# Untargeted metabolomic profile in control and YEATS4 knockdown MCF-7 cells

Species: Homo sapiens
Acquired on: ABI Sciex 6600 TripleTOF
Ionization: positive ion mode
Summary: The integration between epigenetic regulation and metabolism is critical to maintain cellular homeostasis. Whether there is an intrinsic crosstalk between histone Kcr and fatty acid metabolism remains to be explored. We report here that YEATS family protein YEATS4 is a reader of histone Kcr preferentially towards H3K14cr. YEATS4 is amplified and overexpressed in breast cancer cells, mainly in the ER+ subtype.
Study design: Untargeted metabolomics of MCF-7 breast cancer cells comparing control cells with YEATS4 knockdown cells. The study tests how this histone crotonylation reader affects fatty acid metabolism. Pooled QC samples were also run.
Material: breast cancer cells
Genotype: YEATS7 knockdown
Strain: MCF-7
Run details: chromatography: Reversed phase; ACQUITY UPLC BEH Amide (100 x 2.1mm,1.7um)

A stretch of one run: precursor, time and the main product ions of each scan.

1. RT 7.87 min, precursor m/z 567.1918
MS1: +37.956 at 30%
(70.066 0.094)
(130.050 0.187)
(131.047 0.187)
(136.066 0.374)
(179.054 0.688)
(211.035 0.187)
(233.070 0.374)
(290.089 0.187)
(308.099 1.000)
(348.090 0.187)
(410.043 0.187)
(438.109 0.187)
(492.150 0.187)
(549.187 0.187)

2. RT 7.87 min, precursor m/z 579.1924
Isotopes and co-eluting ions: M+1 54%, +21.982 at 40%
(70.067 0.171)
(103.063 0.171)
(103.998 0.171)
(184.082 0.342)
(201.042 0.342)
(211.027 0.342)
(231.058 0.342)
(288.072 0.342)
(304.067 1.000)
(375.106 0.342)
(441.109 0.342)
(450.152 0.683)
(504.166 0.683)
(561.181 0.854)

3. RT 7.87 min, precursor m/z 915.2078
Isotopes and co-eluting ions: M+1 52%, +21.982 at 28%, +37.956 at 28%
(120.092 0.081)
(162.019 0.040)
(173.102 0.040)
(179.058 0.081)
(204.103 0.040)
(231.068 0.040)
(246.240 0.040)
(254.131 0.040)
(254.882 0.040)
(308.107 1.000)
(316.201 0.081)
(450.152 0.121)
(712.128 0.860)
(797.755 0.081)

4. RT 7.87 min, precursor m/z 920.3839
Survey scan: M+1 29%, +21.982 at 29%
(190.085 0.128)
(204.091 0.128)
(298.124 0.085)
(308.099 0.170)
(339.141 0.085)
(357.149 0.213)
(366.145 0.128)
(393.191 0.085)
(528.217 0.469)
(546.230 0.128)
(582.283 0.085)
(712.139 0.128)
(758.319 0.213)
(920.386 1.000)

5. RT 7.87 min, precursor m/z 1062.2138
(101.974 0.200)
(184.078 0.400)
(237.285 0.200)
(270.814 0.200)
(276.886 0.200)
(339.139 0.200)
(357.173 0.200)
(366.161 0.200)
(368.451 0.200)
(528.211 0.400)
(635.162 1.000)
(758.334 0.400)
(915.622 0.400)
(920.357 1.000)

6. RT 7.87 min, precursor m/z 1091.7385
(184.076 0.042)
(240.025 0.014)
(369.741 0.014)
(613.169 0.028)
(635.162 0.028)
(732.079 0.028)
(915.643 0.042)
(1053.824 0.028)
(1062.002 0.028)
(1062.208 0.028)
(1062.418 0.028)
(1087.999 0.028)
(1088.624 0.028)
(1091.752 1.000)

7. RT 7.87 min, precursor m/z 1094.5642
(184.074 0.016)
(496.199 0.016)
(500.770 0.016)
(510.402 0.016)
(614.196 0.016)
(1091.181 0.024)
(1091.603 0.058)
(1091.757 0.131)
(1091.882 0.386)
(1092.035 0.327)
(1092.175 0.264)
(1092.314 0.273)
(1092.449 0.024)
(1094.558 1.000)

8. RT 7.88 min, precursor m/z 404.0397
(51.957 0.035)
(71.074 0.035)
(89.028 0.035)
(93.953 0.035)
(97.030 0.070)
(112.055 1.000)
(174.135 0.035)
(184.070 0.035)
(196.893 0.035)
(202.780 0.035)
(211.215 0.035)
(226.067 0.035)
(263.797 0.035)
(304.336 0.035)

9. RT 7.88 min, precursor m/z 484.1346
(112.055 0.178)
(130.055 0.267)
(131.047 0.178)
(145.060 0.178)
(177.040 0.617)
(179.058 0.178)
(199.080 0.178)
(209.017 0.178)
(211.027 0.267)
(231.051 0.640)
(235.035 0.267)
(355.084 1.000)
(409.102 0.267)
(421.087 0.178)

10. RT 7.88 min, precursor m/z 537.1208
(130.058 0.092)
(136.067 1.000)
(147.066 0.092)
(159.061 0.092)
(177.038 0.092)
(261.133 0.092)
(281.062 0.191)
(282.064 0.092)
(293.113 0.153)
(330.075 0.092)
(410.046 0.199)
(428.055 0.350)
(437.175 0.367)
(508.020 0.605)

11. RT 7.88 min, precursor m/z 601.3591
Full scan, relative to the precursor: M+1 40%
(70.067 0.040)
(98.061 0.027)
(116.074 0.040)
(136.069 0.027)
(184.087 0.027)
(195.117 0.053)
(213.131 0.106)
(292.168 0.027)
(310.190 0.119)
(389.244 0.027)
(407.245 1.000)
(437.180 0.027)
(504.296 0.135)
(601.360 0.707)

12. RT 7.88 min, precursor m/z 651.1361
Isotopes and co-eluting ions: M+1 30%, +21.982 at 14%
(162.866 0.014)
(213.129 0.029)
(310.180 0.043)
(315.180 0.029)
(344.048 0.029)
(378.027 0.029)
(399.160 0.029)
(407.242 0.090)
(504.299 0.029)
(522.086 0.137)
(576.094 0.029)
(601.353 0.115)
(633.120 0.084)
(651.136 1.000)

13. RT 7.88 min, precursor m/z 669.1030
(70.065 0.327)
(86.099 0.327)
(206.055 0.327)
(231.051 0.327)
(274.112 0.327)
(306.094 0.327)
(308.109 0.327)
(320.967 0.490)
(346.006 0.327)
(364.029 0.327)
(395.999 1.000)
(540.056 0.490)
(594.072 0.490)
(651.111 0.868)

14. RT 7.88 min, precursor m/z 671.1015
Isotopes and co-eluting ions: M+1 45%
(87.085 0.061)
(134.044 0.061)
(268.941 0.121)
(291.157 0.121)
(364.016 0.121)
(366.032 0.182)
(396.010 0.121)
(398.007 0.182)
(542.073 0.121)
(596.061 0.242)
(653.078 0.121)
(653.239 0.121)
(669.103 0.182)
(671.104 1.000)

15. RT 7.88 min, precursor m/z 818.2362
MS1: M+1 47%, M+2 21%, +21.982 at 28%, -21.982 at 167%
(184.078 0.139)
(206.057 0.316)
(330.138 0.083)
(331.150 0.055)
(360.162 0.055)
(429.218 0.083)
(635.176 0.083)
(645.346 0.055)
(671.107 0.055)
(756.211 0.055)
(800.234 0.055)
(809.896 0.055)
(815.698 0.055)
(818.245 1.000)

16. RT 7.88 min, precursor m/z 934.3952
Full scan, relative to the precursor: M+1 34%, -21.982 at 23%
(184.084 0.089)
(204.107 0.059)
(206.069 0.059)
(260.137 0.059)
(328.705 0.059)
(366.156 0.089)
(371.181 0.059)
(407.185 0.119)
(528.224 0.149)
(726.416 0.059)
(772.331 0.059)
(815.862 0.059)
(818.237 0.119)
(934.390 1.000)

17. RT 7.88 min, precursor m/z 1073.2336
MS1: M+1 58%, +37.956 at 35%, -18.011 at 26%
(184.078 0.020)
(186.105 0.010)
(330.070 0.020)
(437.163 0.020)
(464.151 0.020)
(566.219 0.039)
(646.179 0.069)
(934.407 0.071)
(944.210 0.049)
(1036.496 0.020)
(1054.221 0.020)
(1055.221 0.029)
(1069.917 0.020)
(1073.234 1.000)

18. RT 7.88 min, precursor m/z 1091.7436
(246.860 0.010)
(344.111 0.010)
(442.323 0.020)
(637.129 0.010)
(646.214 0.010)
(785.454 0.020)
(975.177 0.020)
(1073.252 0.130)
(1073.565 0.020)
(1088.231 0.020)
(1088.504 0.020)
(1088.671 0.020)
(1089.223 0.020)
(1091.743 1.000)

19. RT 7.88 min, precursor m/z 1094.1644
(810.932 0.034)
(857.794 0.034)
(996.321 0.034)
(1024.055 0.034)
(1074.979 0.034)
(1090.063 0.034)
(1091.608 0.068)
(1091.738 0.406)
(1091.882 1.000)
(1092.031 0.963)
(1092.170 0.451)
(1092.337 0.131)
(1092.472 0.068)
(1094.154 0.732)

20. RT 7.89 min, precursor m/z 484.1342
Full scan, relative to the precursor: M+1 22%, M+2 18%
(107.997 0.171)
(131.049 0.257)
(177.038 0.428)
(209.023 0.257)
(211.029 0.257)
(222.896 0.257)
(223.177 0.171)
(224.813 0.171)
(225.011 0.171)
(225.201 0.171)
(227.167 0.171)
(235.027 0.452)
(355.086 1.000)
(409.110 0.257)

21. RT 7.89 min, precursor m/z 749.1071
(52.018 0.031)
(56.058 0.031)
(70.065 0.031)
(84.048 0.063)
(91.056 0.031)
(95.887 0.031)
(101.071 0.031)
(136.069 0.063)
(138.844 0.031)
(170.193 0.031)
(410.046 0.063)
(645.382 0.063)
(651.129 1.000)
(706.159 0.063)

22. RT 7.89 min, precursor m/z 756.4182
(70.067 0.413)
(72.082 0.275)
(86.098 0.413)
(141.103 0.138)
(147.066 0.138)
(165.828 0.138)
(170.110 0.138)
(180.082 0.138)
(181.106 0.138)
(202.088 0.138)
(265.198 0.275)
(651.143 0.413)
(706.147 0.275)
(756.428 1.000)

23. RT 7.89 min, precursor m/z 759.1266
(104.058 0.136)
(130.050 0.136)
(150.133 0.136)
(234.101 0.273)
(235.076 0.545)
(282.057 0.273)
(428.055 0.273)
(430.089 0.273)
(442.229 0.273)
(508.023 0.273)
(619.058 0.273)
(620.048 1.000)
(741.130 0.273)
(742.110 0.737)

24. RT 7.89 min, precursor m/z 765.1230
(56.051 0.667)
(70.066 1.000)
(72.083 1.000)
(86.098 0.667)
(101.075 0.667)
(120.082 0.667)
(129.070 0.667)
(159.081 0.667)
(200.111 0.667)
(359.208 0.667)
(411.200 0.667)
(560.991 0.667)
(598.283 0.667)
(613.173 0.667)

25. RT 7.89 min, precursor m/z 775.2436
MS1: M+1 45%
(70.067 0.164)
(177.042 0.082)
(198.092 0.082)
(226.976 0.082)
(255.089 0.082)
(274.112 0.082)
(484.130 0.482)
(550.146 0.164)
(597.833 0.164)
(646.196 0.164)
(659.194 0.164)
(675.699 0.164)
(757.240 0.410)
(775.243 1.000)

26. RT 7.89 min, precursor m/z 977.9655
(104.134 0.333)
(184.078 0.333)
(226.126 0.333)
(284.121 0.333)
(346.414 0.333)
(421.105 0.333)
(466.236 0.333)
(525.807 0.333)
(535.292 0.333)
(558.786 0.333)
(574.287 0.333)
(757.243 1.000)
(775.251 0.667)
(932.509 0.667)

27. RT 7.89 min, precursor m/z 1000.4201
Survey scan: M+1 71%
(155.931 0.058)
(176.069 0.058)
(180.896 0.058)
(184.078 0.116)
(225.172 0.058)
(266.155 0.058)
(367.144 0.116)
(371.164 0.058)
(845.094 0.116)
(856.486 0.116)
(977.891 0.116)
(978.296 0.116)
(978.454 0.116)
(1000.429 1.000)

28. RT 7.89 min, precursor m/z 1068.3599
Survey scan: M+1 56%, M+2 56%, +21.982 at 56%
(86.110 0.044)
(184.076 0.044)
(185.076 0.044)
(204.016 0.044)
(334.998 0.044)
(340.066 0.044)
(348.714 0.044)
(363.700 0.044)
(391.187 0.044)
(425.743 0.044)
(664.164 0.088)
(939.289 0.088)
(1000.433 0.088)
(1068.368 1.000)

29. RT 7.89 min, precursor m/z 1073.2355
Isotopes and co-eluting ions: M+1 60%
(184.078 0.017)
(330.067 0.017)
(392.723 0.017)
(464.145 0.017)
(566.212 0.046)
(613.187 0.017)
(646.200 0.042)
(944.180 0.041)
(945.169 0.017)
(995.771 0.017)
(1036.166 0.017)
(1055.203 0.033)
(1068.364 0.033)
(1073.243 1.000)

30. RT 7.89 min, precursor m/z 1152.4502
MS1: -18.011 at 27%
(92.890 0.039)
(145.054 0.039)
(163.069 0.058)
(325.132 0.724)
(451.148 0.039)
(487.180 1.000)
(566.219 0.039)
(649.244 0.892)
(811.305 0.676)
(944.219 0.058)
(973.370 0.340)
(1073.234 0.311)
(1135.422 0.245)
(1152.457 0.121)

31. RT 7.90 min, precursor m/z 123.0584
(41.041 0.023)
(42.034 0.068)
(50.016 0.023)
(51.023 0.045)
(52.021 0.023)
(53.041 0.068)
(63.089 0.023)
(78.035 0.486)
(79.044 0.045)
(80.054 1.000)
(94.067 0.045)
(96.051 0.045)
(106.033 0.045)
(123.061 0.114)

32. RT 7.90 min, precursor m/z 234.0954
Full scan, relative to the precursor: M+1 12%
(56.050 0.108)
(78.036 0.021)
(80.050 0.072)
(83.039 0.037)
(84.047 0.104)
(106.030 0.036)
(123.060 1.000)

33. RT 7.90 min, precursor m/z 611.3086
(101.075 0.259)
(102.058 0.350)
(123.060 1.000)
(129.071 0.803)
(130.055 0.527)
(184.080 0.456)
(240.106 0.828)
(258.117 0.372)
(318.138 0.387)
(574.570 0.375)
(574.830 0.893)
(575.065 0.324)
(590.874 0.286)
(607.330 0.285)

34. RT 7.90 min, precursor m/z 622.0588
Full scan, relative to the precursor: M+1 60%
(129.068 0.500)
(184.082 0.500)
(240.110 0.750)
(258.121 0.500)
(310.190 0.500)
(477.216 0.500)
(508.021 0.750)
(574.580 1.000)
(574.823 0.750)
(575.079 1.000)
(575.315 0.750)
(579.326 0.500)
(579.597 0.500)
(611.591 0.750)

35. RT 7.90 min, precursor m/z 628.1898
(84.081 0.800)
(129.113 1.000)
(177.040 0.400)
(184.084 0.600)
(187.149 0.400)
(243.154 0.600)
(426.132 0.600)
(453.315 0.800)
(492.141 0.600)
(529.996 0.600)
(538.167 0.600)
(554.837 0.800)
(555.181 0.600)
(564.331 0.800)

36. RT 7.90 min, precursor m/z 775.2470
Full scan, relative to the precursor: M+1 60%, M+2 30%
(159.100 0.233)
(184.082 0.233)
(213.127 0.116)
(274.108 0.349)
(355.092 0.233)
(421.111 0.233)
(428.058 0.233)
(484.127 0.582)
(485.256 0.233)
(550.153 0.582)
(628.373 1.000)
(739.222 0.233)
(757.252 0.465)
(775.244 0.795)

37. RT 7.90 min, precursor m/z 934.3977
(136.074 0.048)
(184.084 0.143)
(204.091 0.096)
(205.819 0.048)
(221.018 0.048)
(284.723 0.048)
(407.200 0.096)
(528.227 0.143)
(550.163 0.096)
(613.194 0.143)
(772.335 0.143)
(775.220 0.096)
(836.179 0.096)
(934.395 1.000)

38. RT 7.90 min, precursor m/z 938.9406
(184.082 0.500)
(200.111 0.250)
(264.128 0.500)
(273.906 0.250)
(279.103 0.250)
(297.043 0.250)
(309.131 0.250)
(325.178 0.250)
(369.228 0.250)
(387.032 0.250)
(579.316 0.500)
(841.132 0.500)
(865.406 0.500)
(934.433 1.000)

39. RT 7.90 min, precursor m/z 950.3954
(168.067 0.666)
(184.084 0.333)
(261.758 0.333)
(328.119 0.333)
(362.685 0.333)
(369.158 0.333)
(387.186 0.333)
(415.308 0.333)
(423.201 0.666)
(437.231 0.333)
(528.211 1.000)
(744.110 0.666)
(788.329 0.666)
(934.476 0.666)

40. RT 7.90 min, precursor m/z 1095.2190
(184.082 1.000)
(253.269 0.500)
(272.078 0.500)
(313.182 0.500)
(386.203 0.500)
(387.192 1.000)
(427.924 0.500)
(528.208 0.500)
(610.399 0.500)
(639.000 1.000)
(944.535 1.000)
(948.019 1.000)
(950.431 1.000)
(950.743 1.000)

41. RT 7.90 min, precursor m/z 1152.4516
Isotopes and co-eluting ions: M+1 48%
(145.054 0.037)
(163.062 0.122)
(289.106 0.022)
(325.122 0.834)
(487.180 1.000)
(649.248 0.896)
(811.297 0.589)
(973.370 0.410)
(974.370 0.022)
(1095.038 0.037)
(1095.178 0.064)
(1095.308 0.047)
(1095.461 0.037)
(1135.432 0.312)

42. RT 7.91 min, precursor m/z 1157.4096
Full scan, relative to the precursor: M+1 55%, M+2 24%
(53.952 0.008)
(184.088 0.008)
(325.120 0.069)
(487.184 0.138)
(649.244 0.170)
(811.305 0.128)
(973.379 0.057)
(1095.038 0.024)
(1095.196 0.016)
(1095.317 0.016)
(1095.587 0.016)
(1135.417 0.079)
(1152.472 0.016)
(1157.415 1.000)

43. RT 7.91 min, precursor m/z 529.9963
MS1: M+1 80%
(68.038 0.250)
(97.036 0.250)
(124.993 0.250)
(136.076 0.250)
(146.830 0.250)
(206.069 0.500)
(224.146 0.500)
(226.105 0.500)
(250.103 1.000)
(280.921 0.500)
(292.168 0.500)
(296.973 1.000)
(376.929 1.000)
(415.958 0.500)

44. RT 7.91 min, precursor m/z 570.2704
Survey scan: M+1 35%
(70.072 0.101)
(78.026 0.101)
(83.978 0.101)
(86.095 0.101)
(147.092 0.101)
(177.048 0.101)
(184.076 0.101)
(231.053 0.201)
(243.051 0.201)
(246.148 1.000)
(288.165 0.201)
(408.219 0.201)
(423.100 0.201)
(570.266 0.403)

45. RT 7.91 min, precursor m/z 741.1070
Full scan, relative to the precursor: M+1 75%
(60.048 0.333)
(84.042 0.333)
(93.944 0.333)
(115.893 0.333)
(116.071 0.333)
(120.065 0.333)
(123.061 0.333)
(136.043 0.333)
(144.961 0.333)
(234.103 0.667)
(238.048 0.667)
(246.145 0.667)
(508.024 1.000)
(619.048 0.667)

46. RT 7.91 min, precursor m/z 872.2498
(72.081 0.667)
(86.097 0.667)
(115.993 0.667)
(120.086 0.333)
(184.080 0.333)
(202.994 0.333)
(231.130 0.667)
(245.727 0.333)
(290.154 0.333)
(421.108 0.667)
(550.133 0.667)
(655.328 0.667)
(755.447 0.667)
(872.262 1.000)

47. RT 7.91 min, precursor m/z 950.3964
(70.068 0.074)
(184.082 0.074)
(328.124 0.074)
(387.150 0.111)
(423.190 0.074)
(528.208 0.203)
(546.214 0.074)
(550.146 0.074)
(622.069 0.074)
(624.332 0.074)
(666.111 0.074)
(744.141 0.074)
(788.333 0.111)
(950.396 1.000)

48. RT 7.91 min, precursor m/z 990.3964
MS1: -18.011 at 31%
(163.062 0.090)
(186.853 0.045)
(215.070 0.045)
(233.132 0.045)
(278.915 0.045)
(325.122 1.000)
(487.184 0.714)
(504.201 0.181)
(649.230 0.359)
(811.305 0.135)
(949.006 0.090)
(950.019 0.090)
(950.418 0.135)
(973.362 0.090)

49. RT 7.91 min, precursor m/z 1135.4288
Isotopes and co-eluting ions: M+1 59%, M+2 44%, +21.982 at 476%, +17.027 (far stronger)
(211.223 0.054)
(289.099 0.109)
(325.125 0.863)
(389.394 0.109)
(487.180 1.000)
(649.248 0.653)
(752.533 0.109)
(811.301 0.308)
(886.213 0.109)
(973.383 0.109)
(990.298 0.109)
(990.545 0.109)
(1082.074 0.109)
(1102.627 0.109)

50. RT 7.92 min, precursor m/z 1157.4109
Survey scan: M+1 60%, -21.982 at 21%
(487.190 0.010)
(488.189 0.006)
(649.208 0.006)
(811.297 0.006)
(816.312 0.006)
(989.630 0.006)
(1153.808 0.006)
(1157.410 1.000)

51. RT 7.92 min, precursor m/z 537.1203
(130.053 0.091)
(136.066 1.000)
(175.058 0.052)
(177.038 0.096)
(282.064 0.088)
(293.105 0.094)
(335.095 0.043)
(410.043 0.114)
(428.057 0.220)
(437.165 0.375)
(438.168 0.082)
(464.141 0.067)
(508.029 0.343)
(517.135 0.052)

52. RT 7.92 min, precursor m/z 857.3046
(70.064 0.041)
(71.073 0.041)
(130.058 0.041)
(136.075 0.062)
(184.081 0.041)
(204.098 0.041)
(223.065 0.041)
(233.130 0.041)
(428.034 0.062)
(437.177 0.062)
(508.020 0.062)
(566.215 0.103)
(839.306 0.082)
(857.312 1.000)

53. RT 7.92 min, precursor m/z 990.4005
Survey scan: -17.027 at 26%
(145.050 0.101)
(162.047 0.101)
(184.083 0.151)
(325.124 1.000)
(487.189 0.802)
(498.291 0.101)
(504.200 0.101)
(506.301 0.101)
(531.960 0.101)
(583.028 0.101)
(627.291 0.101)
(640.987 0.101)
(649.246 0.479)
(811.299 0.151)

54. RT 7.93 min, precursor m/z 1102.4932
(184.080 0.056)
(325.122 0.037)
(516.455 0.037)
(549.763 0.037)
(752.242 0.037)
(987.838 0.037)
(990.300 0.037)
(990.504 0.037)
(990.667 0.037)
(990.942 0.037)
(991.132 0.037)
(999.609 0.037)
(1099.021 0.037)
(1102.504 1.000)

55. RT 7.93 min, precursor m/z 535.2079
(84.047 0.082)
(102.056 0.082)
(130.052 0.205)
(148.065 0.426)
(214.080 0.123)
(241.093 0.082)
(259.111 0.123)
(260.087 0.082)
(277.110 1.000)
(315.811 0.082)
(327.127 0.082)
(343.128 0.164)
(406.159 0.398)
(518.184 0.123)

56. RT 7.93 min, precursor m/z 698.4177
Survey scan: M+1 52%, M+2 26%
(156.153 0.036)
(184.072 0.071)
(310.187 0.143)
(325.256 0.071)
(369.139 0.107)
(377.180 0.071)
(406.167 0.071)
(407.247 0.107)
(504.301 0.631)
(505.350 0.071)
(519.891 0.071)
(535.197 0.107)
(601.349 0.071)
(698.411 1.000)

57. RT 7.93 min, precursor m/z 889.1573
(104.054 0.007)
(155.024 0.007)
(184.083 0.011)
(221.755 0.007)
(227.078 0.007)
(237.116 0.007)
(288.129 0.011)
(316.128 0.015)
(387.150 0.015)
(504.304 0.011)
(613.182 0.011)
(698.411 0.011)
(886.718 0.011)
(889.151 1.000)

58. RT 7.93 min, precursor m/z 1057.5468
(888.832 0.068)
(889.168 1.000)
(889.482 0.593)
(889.826 0.068)
(892.481 0.114)
(892.973 0.068)
(1014.532 0.068)
(1043.546 0.068)
(1051.552 0.068)
(1051.875 0.114)
(1054.042 0.068)
(1054.233 0.068)
(1054.416 0.068)
(1057.562 0.334)

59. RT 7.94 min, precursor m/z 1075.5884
(261.239 0.049)
(648.201 0.049)
(785.449 0.049)
(977.393 0.049)
(1052.049 0.049)
(1054.023 0.049)
(1054.215 0.049)
(1054.425 0.049)
(1057.439 0.049)
(1057.581 0.073)
(1057.814 0.098)
(1058.038 0.049)
(1063.081 0.049)
(1075.600 1.000)

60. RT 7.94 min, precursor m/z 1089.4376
(158.098 0.076)
(184.072 0.076)
(366.156 0.153)
(528.217 0.373)
(562.222 0.153)
(927.395 0.153)
(1054.220 0.115)
(1075.443 0.115)
(1075.591 0.153)
(1075.724 0.532)
(1075.881 1.000)
(1076.029 0.191)
(1076.167 0.115)
(1084.199 0.115)
